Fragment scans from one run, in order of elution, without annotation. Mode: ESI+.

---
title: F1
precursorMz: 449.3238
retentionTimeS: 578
peak_list:
  187.037: 214
  447.303: 29
  447.370: 29
  449.322: 1000

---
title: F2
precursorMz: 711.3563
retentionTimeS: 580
peak_list:
  85.103: 7
  95.086: 9
  109.101: 10
  123.117: 11
  184.073: 15
  249.258: 7
  267.268: 112
  268.271: 16
  285.278: 32
  302.245: 7
  311.074: 10
  353.266: 33
  354.271: 7
  401.105: 12
  411.349: 7
  473.124: 42
  474.127: 7
  495.290: 11
  567.316: 70
  568.319: 17
  575.502: 9
  639.335: 282
  640.338: 97
  641.343: 18
  671.481: 7
  672.488: 7
  709.458: 8
  711.356: 1000

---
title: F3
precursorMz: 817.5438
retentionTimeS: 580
peak_list:
  184.074: 588
  185.075: 42
  320.259: 20
  338.269: 39
  374.247: 18
  410.220: 33
  412.224: 12
  457.290: 15
  463.303: 13
  521.309: 97
  522.309: 25
  537.303: 73
  538.308: 26
  761.468: 12
  817.543: 1000

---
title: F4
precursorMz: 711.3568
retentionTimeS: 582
peak_list:
  85.102: 10
  95.086: 23
  97.102: 12
  109.101: 23
  123.117: 11
  184.074: 21
  249.258: 11
  267.268: 128
  268.271: 15
  285.279: 35
  353.266: 69
  354.269: 11
  401.108: 12
  473.124: 29
  495.294: 17
  567.316: 65
  568.316: 23
  575.502: 25
  639.337: 255
  640.338: 104
  641.342: 24
  671.483: 10
  672.486: 11
  673.493: 13
  708.472: 10
  709.466: 13
  709.538: 18
  711.356: 1000

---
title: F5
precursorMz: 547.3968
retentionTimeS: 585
peak_list:
  81.071: 14
  147.121: 21
  184.074: 17
  209.117: 93
  265.141: 28
  298.349: 16
  339.287: 37
  340.293: 18
  410.337: 12
  494.001: 13
  531.407: 15
  545.383: 85
  545.461: 21
  547.397: 1000

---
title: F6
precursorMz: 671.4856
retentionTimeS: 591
peak_list:
  124.999: 24
  184.073: 1000
  185.076: 32
  335.220: 86
  336.223: 22
  337.274: 47
  391.245: 42
  669.471: 82
  671.486: 909

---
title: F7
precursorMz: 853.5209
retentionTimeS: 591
peak_list:
  184.074: 374
  261.220: 27
  267.268: 35
  283.020: 37
  313.277: 66
  314.281: 21
  319.226: 28
  324.287: 21
  335.260: 21
  337.274: 40
  421.236: 25
  451.304: 166
  452.305: 55
  455.219: 30
  521.306: 121
  522.304: 33
  523.321: 73
  524.331: 25
  537.304: 122
  538.312: 25
  815.539: 27
  817.542: 1000
  818.547: 459
  819.550: 136
  820.544: 34
  849.596: 22
  851.497: 26
  853.518: 710

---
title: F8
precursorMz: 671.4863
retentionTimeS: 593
peak_list:
  86.097: 22
  95.085: 23
  125.000: 22
  173.078: 98
  184.073: 1000
  185.078: 28
  224.236: 27
  236.237: 289
  237.240: 50
  254.248: 36
  261.221: 23
  264.269: 122
  265.271: 21
  337.274: 75
  389.243: 54
  391.247: 23
  474.464: 27
  492.478: 54
  523.324: 25
  654.529: 23
  669.472: 86
  671.483: 69

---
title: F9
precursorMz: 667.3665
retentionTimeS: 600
peak_list:
  311.074: 7
  329.083: 6
  401.106: 22
  451.304: 7
  523.325: 64
  524.328: 18
  595.346: 306
  596.349: 107
  597.352: 21
  667.367: 1000

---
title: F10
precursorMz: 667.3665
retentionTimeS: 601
peak_list:
  311.075: 8
  401.106: 19
  451.303: 8
  523.325: 74
  524.329: 24
  595.346: 349
  596.349: 123
  597.351: 23
  667.367: 1000

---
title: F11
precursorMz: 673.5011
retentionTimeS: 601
peak_list:
  125.000: 13
  184.074: 323
  185.076: 14
  333.203: 8
  335.220: 12
  337.236: 115
  338.238: 26
  391.248: 7
  393.260: 33
  394.263: 9
  597.354: 19
  598.355: 46
  599.358: 7
  669.372: 19
  670.374: 206
  670.471: 15
  671.378: 44
  671.486: 239
  673.501: 1000

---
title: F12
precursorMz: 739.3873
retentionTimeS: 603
peak_list:
  184.073: 245
  304.263: 19
  311.074: 7
  401.107: 11
  473.128: 33
  474.130: 7
  523.323: 9
  595.346: 56
  596.350: 18
  597.487: 9
  601.519: 10
  667.367: 250
  668.370: 91
  669.373: 20
  739.387: 1000

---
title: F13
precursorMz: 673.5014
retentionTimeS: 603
peak_list:
  125.000: 22
  184.074: 538
  185.078: 26
  256.263: 25
  335.221: 24
  337.235: 69
  337.274: 17
  338.240: 12
  391.250: 14
  393.262: 51
  394.265: 11
  494.496: 40
  495.494: 13
  597.348: 14
  598.355: 36
  669.371: 19
  670.375: 156
  670.477: 39
  671.381: 37
  671.485: 369
  673.501: 1000

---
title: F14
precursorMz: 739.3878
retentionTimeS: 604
peak_list:
  184.074: 159
  304.264: 11
  311.075: 9
  383.095: 6
  401.105: 10
  473.127: 33
  474.130: 6
  523.324: 12
  595.346: 64
  596.349: 21
  597.486: 16
  598.492: 6
  601.520: 6
  667.367: 263
  668.370: 96
  669.374: 22
  739.387: 1000

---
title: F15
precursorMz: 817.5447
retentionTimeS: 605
peak_list:
  184.073: 1000
  185.078: 46
  521.308: 40
  537.307: 25
  813.412: 21
  814.415: 55
  817.543: 445

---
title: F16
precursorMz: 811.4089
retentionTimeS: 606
peak_list:
  184.073: 385
  185.076: 19
  473.126: 10
  545.148: 31
  595.349: 9
  667.366: 33
  668.369: 12
  739.388: 176
  740.392: 73
  741.390: 20
  808.579: 8
  811.409: 1000

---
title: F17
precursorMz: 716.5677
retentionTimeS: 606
peak_list:
  121.102: 38
  135.117: 29
  184.073: 305
  217.071: 27
  247.243: 37
  264.269: 110
  267.268: 93
  272.259: 99
  273.262: 23
  282.279: 211
  283.284: 36
  300.290: 31
  518.493: 59
  519.494: 34
  536.504: 1000
  537.507: 360
  538.512: 73
  554.514: 288
  555.517: 109
  556.519: 23

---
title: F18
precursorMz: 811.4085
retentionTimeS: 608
peak_list:
  146.982: 11
  184.073: 402
  185.077: 16
  313.273: 22
  314.278: 9
  389.247: 8
  473.125: 10
  545.150: 21
  595.347: 8
  625.518: 10
  667.368: 35
  668.371: 9
  739.387: 170
  740.390: 75
  741.393: 19
  808.578: 10
  811.409: 1000

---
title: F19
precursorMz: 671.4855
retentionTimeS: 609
peak_list:
  95.087: 13
  109.099: 9
  125.004: 9
  184.074: 404
  185.075: 16
  250.251: 14
  319.224: 46
  333.204: 50
  334.208: 12
  335.219: 57
  336.223: 9
  337.235: 12
  337.274: 22
  375.252: 36
  376.255: 13
  389.230: 23
  391.246: 121
  392.250: 23
  393.260: 14
  503.369: 19
  504.371: 9
  596.351: 35
  597.448: 11
  668.368: 108
  669.366: 32
  669.470: 244
  671.485: 1000

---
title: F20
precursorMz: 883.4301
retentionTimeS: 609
peak_list:
  184.073: 152
  185.077: 10
  283.019: 43
  305.979: 8
  455.215: 10
  473.228: 6
  509.206: 9
  545.144: 5
  617.168: 15
  627.533: 6
  739.387: 23
  740.385: 8
  811.410: 115
  812.413: 64
  813.412: 14
  880.507: 5
  880.722: 6
  883.430: 1000

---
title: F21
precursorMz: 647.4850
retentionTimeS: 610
peak_list:
  95.088: 24
  109.101: 20
  135.116: 15
  147.116: 12
  184.075: 38
  261.225: 14
  264.269: 35
  267.269: 13
  275.201: 12
  279.231: 24
  293.213: 17
  313.272: 61
  331.189: 20
  333.204: 69
  335.220: 112
  336.224: 35
  337.233: 26
  337.276: 13
  339.287: 29
  353.268: 26
  391.243: 76
  392.249: 15
  441.293: 12
  631.493: 14
  644.461: 84
  644.522: 23
  645.470: 455
  647.483: 1000

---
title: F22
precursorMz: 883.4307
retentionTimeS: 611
peak_list:
  184.074: 410
  185.077: 21
  283.020: 70
  305.982: 26
  313.272: 10
  314.274: 9
  341.310: 8
  455.218: 25
  473.229: 15
  509.203: 19
  527.174: 20
  617.166: 13
  739.394: 20
  811.409: 110
  812.411: 50
  813.416: 15
  879.727: 14
  880.479: 15
  881.498: 11
  883.428: 1000

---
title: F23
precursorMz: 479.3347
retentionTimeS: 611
peak_list:
  109.102: 78
  179.068: 44
  257.176: 53
  271.182: 64
  279.158: 59
  295.150: 51
  307.191: 46
  337.273: 41
  340.297: 64
  369.304: 95
  476.403: 49
  477.366: 58
  477.415: 50
  479.334: 1000

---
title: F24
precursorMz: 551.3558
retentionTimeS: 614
peak_list:
  83.086: 44
  184.075: 129
  268.300: 55
  279.278: 43
  280.266: 85
  282.280: 240
  284.289: 65
  296.257: 221
  297.261: 39
  297.291: 59
  298.344: 82
  299.305: 80
  313.283: 130
  479.337: 153
  480.337: 62
  494.004: 65
  517.344: 41
  549.314: 37
  549.341: 61
  549.409: 157
  551.356: 1000

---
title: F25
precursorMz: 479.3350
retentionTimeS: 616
peak_list:
  283.263: 24
  339.289: 40
  369.301: 24
  391.280: 19
  407.314: 45
  408.312: 23
  477.288: 39
  477.337: 25
  479.334: 1000

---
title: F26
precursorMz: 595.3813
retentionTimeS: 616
peak_list:
  145.086: 76
  155.143: 54
  185.042: 38
  239.090: 45
  257.064: 73
  267.269: 32
  295.223: 84
  296.225: 34
  299.222: 89
  311.260: 38
  321.204: 49
  339.322: 40
  411.350: 77
  412.348: 39
  421.292: 75
  433.327: 66
  451.303: 479
  452.306: 125
  453.309: 35
  477.356: 29
  483.406: 38
  505.385: 107
  506.396: 33
  523.325: 141
  524.331: 40
  592.427: 31
  593.439: 1000
  595.380: 968

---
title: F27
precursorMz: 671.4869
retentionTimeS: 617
peak_list:
  125.000: 19
  135.118: 10
  163.147: 11
  184.074: 294
  257.061: 17
  331.188: 15
  333.205: 37
  334.208: 10
  335.220: 69
  336.224: 17
  337.233: 11
  339.287: 25
  389.221: 12
  391.248: 50
  392.250: 21
  393.253: 23
  452.307: 38
  453.315: 11
  506.343: 12
  523.326: 13
  524.331: 43
  563.381: 11
  575.505: 14
  668.405: 205
  668.515: 14
  669.414: 68
  669.471: 207
  671.485: 1000

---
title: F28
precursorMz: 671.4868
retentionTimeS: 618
peak_list:
  86.095: 13
  184.074: 290
  245.157: 15
  257.062: 17
  267.270: 16
  331.191: 27
  333.203: 69
  334.206: 19
  335.219: 115
  336.224: 28
  337.236: 39
  337.271: 15
  339.253: 21
  339.296: 32
  340.291: 14
  389.229: 17
  391.243: 92
  392.244: 25
  393.256: 26
  395.280: 24
  451.298: 16
  452.304: 18
  523.326: 32
  524.327: 59
  668.406: 245
  669.410: 84
  669.469: 126
  671.486: 1000

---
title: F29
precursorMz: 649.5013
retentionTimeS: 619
peak_list:
  277.216: 9
  313.279: 13
  335.220: 33
  336.223: 8
  337.236: 86
  338.238: 17
  339.291: 16
  355.282: 7
  391.247: 16
  393.261: 47
  441.296: 11
  646.473: 33
  647.483: 366
  649.501: 1000

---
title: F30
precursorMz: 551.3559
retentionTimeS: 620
peak_list:
  95.088: 7
  131.950: 5
  184.076: 9
  282.280: 13
  296.259: 12
  298.211: 5
  298.349: 23
  313.274: 25
  381.151: 6
  479.333: 132
  480.338: 40
  481.352: 7
  548.627: 8
  549.380: 13
  551.355: 1000

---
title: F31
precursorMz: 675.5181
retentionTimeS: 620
peak_list:
  184.074: 1000
  185.075: 53
  335.219: 35
  391.243: 24
  395.278: 38
  672.489: 85
  673.501: 448
  675.515: 469

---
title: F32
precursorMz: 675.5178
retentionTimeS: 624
peak_list:
  184.074: 950
  185.077: 45
  335.221: 46
  337.236: 81
  338.237: 24
  391.245: 41
  393.263: 68
  395.279: 47
  672.490: 93
  673.502: 918
  675.517: 1000

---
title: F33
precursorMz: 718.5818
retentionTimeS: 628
peak_list:
  95.087: 36
  184.073: 362
  185.074: 27
  265.258: 25
  266.285: 137
  267.272: 45
  272.259: 144
  273.260: 34
  284.295: 227
  285.301: 41
  302.303: 39
  304.261: 83
  305.267: 63
  313.272: 31
  339.288: 26
  520.508: 98
  521.513: 26
  538.519: 1000
  539.523: 411
  540.528: 89
  556.533: 189
  557.532: 100
  574.491: 222
  575.495: 84
  577.519: 427
  578.523: 213
  579.522: 55
  715.506: 35

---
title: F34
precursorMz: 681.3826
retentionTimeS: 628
peak_list:
  86.096: 7
  119.084: 5
  125.000: 7
  184.073: 152
  185.075: 24
  186.077: 9
  313.278: 15
  325.090: 19
  331.189: 11
  523.323: 19
  595.345: 9
  677.533: 11
  678.535: 35
  679.458: 31
  679.518: 20
  681.382: 1000

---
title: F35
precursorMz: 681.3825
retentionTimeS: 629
peak_list:
  79.898: 7
  109.102: 10
  184.037: 7
  184.073: 211
  185.077: 21
  186.079: 5
  209.078: 7
  211.091: 7
  231.212: 6
  253.072: 8
  271.134: 7
  277.211: 6
  313.278: 13
  314.275: 5
  325.090: 20
  331.187: 8
  337.275: 6
  355.285: 11
  383.312: 5
  412.345: 5
  523.322: 16
  595.346: 9
  597.406: 12
  677.528: 18
  678.539: 53
  679.455: 35
  679.531: 23
  681.380: 1000

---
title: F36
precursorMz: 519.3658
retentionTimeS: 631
peak_list:
  109.102: 30
  135.116: 45
  184.073: 734
  185.076: 45
  215.130: 147
  237.109: 155
  243.158: 32
  265.256: 57
  381.294: 51
  409.332: 206
  410.332: 130
  431.311: 122
  432.313: 67
  437.367: 84
  517.368: 144
  519.364: 1000

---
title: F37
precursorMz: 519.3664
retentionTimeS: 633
peak_list:
  97.100: 31
  104.106: 20
  123.116: 18
  124.997: 26
  135.116: 53
  184.073: 435
  215.127: 214
  216.131: 43
  237.112: 93
  265.253: 35
  267.266: 25
  305.248: 18
  344.992: 18
  409.332: 312
  410.338: 65
  411.333: 33
  425.400: 18
  431.318: 114
  432.316: 35
  481.260: 18
  517.291: 21
  517.368: 87
  519.366: 1000

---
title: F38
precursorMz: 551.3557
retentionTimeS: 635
peak_list:
  109.101: 10
  184.073: 9
  195.062: 9
  282.278: 6
  296.255: 7
  298.348: 17
  299.316: 6
  494.008: 5
  549.420: 14
  551.356: 1000

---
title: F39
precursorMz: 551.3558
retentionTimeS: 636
peak_list:
  95.085: 20
  262.255: 17
  280.264: 10
  282.279: 29
  296.260: 13
  298.349: 26
  299.355: 17
  494.007: 10
  548.478: 10
  549.411: 14
  551.357: 1000

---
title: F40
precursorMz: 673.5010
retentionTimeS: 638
peak_list:
  95.086: 11
  121.099: 9
  163.150: 7
  184.073: 240
  185.078: 10
  261.224: 13
  267.269: 9
  306.272: 10
  313.273: 10
  314.220: 10
  317.252: 9
  324.285: 7
  333.205: 30
  335.218: 125
  336.219: 12
  337.272: 23
  339.290: 20
  340.296: 9
  389.232: 10
  391.247: 58
  392.245: 12
  393.261: 8
  507.367: 20
  573.490: 11
  653.461: 8
  670.467: 13
  671.483: 128
  673.501: 1000

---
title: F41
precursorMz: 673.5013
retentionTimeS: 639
peak_list:
  105.070: 12
  109.102: 17
  177.165: 12
  184.074: 356
  185.077: 34
  245.154: 14
  261.218: 16
  299.201: 12
  313.272: 12
  317.243: 17
  333.204: 28
  335.217: 93
  336.219: 26
  337.235: 13
  337.270: 18
  339.289: 19
  355.283: 13
  389.237: 23
  391.245: 59
  393.257: 15
  507.368: 27
  561.381: 12
  573.487: 38
  575.498: 12
  669.969: 21
  670.471: 40
  671.495: 137
  673.501: 1000

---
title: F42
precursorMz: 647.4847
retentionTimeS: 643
peak_list:
  159.115: 24
  217.106: 58
  246.161: 23
  264.271: 104
  273.189: 45
  277.216: 81
  278.219: 29
  282.274: 24
  337.240: 36
  339.286: 25
  347.178: 21
  351.256: 25
  355.286: 26
  365.234: 29
  391.245: 119
  392.254: 36
  395.276: 25
  557.429: 26
  644.452: 58
  645.469: 203
  645.536: 33
  647.483: 1000

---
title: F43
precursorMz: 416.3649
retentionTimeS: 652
peak_list:
  122.073: 26
  123.081: 20
  137.059: 22
  150.068: 213
  151.075: 1000
  152.080: 170
  153.083: 23
  164.083: 43
  165.090: 24
  177.091: 97
  191.108: 173
  192.110: 52
  205.123: 27
  416.364: 269

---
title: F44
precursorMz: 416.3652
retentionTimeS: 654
peak_list:
  95.086: 24
  122.072: 25
  123.082: 48
  149.097: 24
  150.068: 216
  151.075: 1000
  152.080: 183
  164.083: 41
  177.092: 67
  191.106: 226
  205.123: 42
  414.328: 24
  416.363: 184

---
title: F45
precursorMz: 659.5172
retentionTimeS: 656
peak_list:
  83.086: 41
  123.117: 59
  145.087: 42
  211.207: 54
  231.143: 46
  231.179: 51
  259.173: 1000
  260.174: 118
  261.173: 87
  273.187: 123
  287.204: 439
  288.209: 98
  313.272: 57
  321.244: 59
  333.212: 43
  355.285: 182
  356.295: 49
  377.267: 92
  383.315: 200
  384.316: 45
  403.250: 77
  495.273: 84
  549.485: 43
  551.326: 49
  571.442: 78
  656.492: 250
  657.505: 506
  659.521: 830

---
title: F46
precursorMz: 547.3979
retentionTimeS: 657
peak_list:
  95.086: 68
  100.083: 66
  107.087: 74
  109.100: 66
  123.118: 49
  153.129: 53
  184.074: 120
  243.161: 236
  252.273: 72
  264.268: 400
  265.141: 106
  265.271: 170
  282.277: 46
  297.206: 75
  298.347: 126
  355.288: 52
  409.328: 56
  437.360: 235
  438.364: 81
  459.340: 89
  494.009: 204
  544.389: 65
  545.399: 153
  547.397: 1000

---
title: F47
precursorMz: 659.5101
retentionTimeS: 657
peak_list:
  95.087: 95
  97.102: 44
  147.115: 38
  259.173: 1000
  260.174: 158
  261.177: 38
  273.188: 94
  277.183: 38
  287.205: 408
  288.203: 58
  317.209: 42
  355.282: 184
  356.289: 77
  377.274: 68
  383.319: 169
  403.255: 64
  409.333: 87
  431.319: 44
  439.199: 50
  495.267: 62
  496.282: 48
  549.489: 156
  550.494: 50
  551.334: 52
  571.468: 108
  607.396: 41
  656.492: 418
  657.506: 625

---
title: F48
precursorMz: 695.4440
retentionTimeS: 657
peak_list:
  137.097: 151
  151.113: 82
  165.092: 180
  166.092: 70
  193.159: 1000
  194.161: 103
  203.142: 68
  211.206: 62
  221.153: 185
  251.050: 87
  307.112: 323
  308.116: 91
  339.288: 62
  355.287: 281
  356.290: 60
  363.175: 702
  364.181: 164
  381.298: 67
  383.321: 200
  409.329: 89
  419.240: 282
  420.239: 88
  475.296: 162
  549.484: 103
  601.532: 66
  693.441: 61
  693.522: 85
  693.565: 62

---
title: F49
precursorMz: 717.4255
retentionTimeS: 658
peak_list:
  83.085: 75
  95.085: 46
  163.149: 54
  184.073: 226
  193.160: 63
  239.238: 65
  240.239: 63
  265.251: 66
  304.264: 1000
  305.269: 279
  313.276: 144
  314.276: 52
  339.289: 62
  441.219: 130
  442.221: 52
  497.279: 995
  498.281: 349
  551.333: 71
  573.490: 213
  574.501: 89
  577.519: 737
  578.522: 384
  579.521: 69
  659.525: 46
  714.537: 69
  715.520: 62
  715.562: 63
  717.432: 173

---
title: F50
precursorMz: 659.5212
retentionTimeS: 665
peak_list:
  81.070: 24
  85.101: 31
  111.118: 26
  121.100: 22
  179.145: 46
  306.277: 113
  307.285: 38
  319.222: 83
  321.238: 40
  324.290: 23
  331.264: 71
  339.289: 30
  341.303: 54
  355.282: 54
  375.253: 73
  376.243: 26
  377.264: 41
  439.203: 44
  495.268: 134
  549.486: 26
  551.327: 80
  552.333: 27
  571.467: 25
  573.445: 25
  607.385: 61
  656.495: 56
  657.506: 1000
  659.518: 666

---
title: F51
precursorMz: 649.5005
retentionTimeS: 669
peak_list:
  95.085: 41
  109.101: 27
  133.100: 25
  183.177: 33
  264.268: 92
  265.179: 25
  277.226: 29
  293.208: 25
  321.240: 143
  322.243: 33
  323.253: 32
  327.254: 57
  349.234: 30
  356.296: 22
  377.274: 26
  419.273: 35
  421.295: 26
  447.307: 26
  448.312: 45
  531.405: 47
  533.420: 33
  559.438: 61
  560.444: 38
  561.453: 40
  646.476: 30
  647.365: 38
  647.485: 1000
  649.499: 577

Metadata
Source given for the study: food metagenome
Mass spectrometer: maXis
Study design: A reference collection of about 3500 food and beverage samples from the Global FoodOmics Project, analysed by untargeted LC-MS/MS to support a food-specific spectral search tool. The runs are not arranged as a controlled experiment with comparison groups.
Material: food and beverage
Extract: ethanol
Method: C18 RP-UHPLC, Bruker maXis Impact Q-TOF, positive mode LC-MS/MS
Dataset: Global Foodomics dataset 3500
Repository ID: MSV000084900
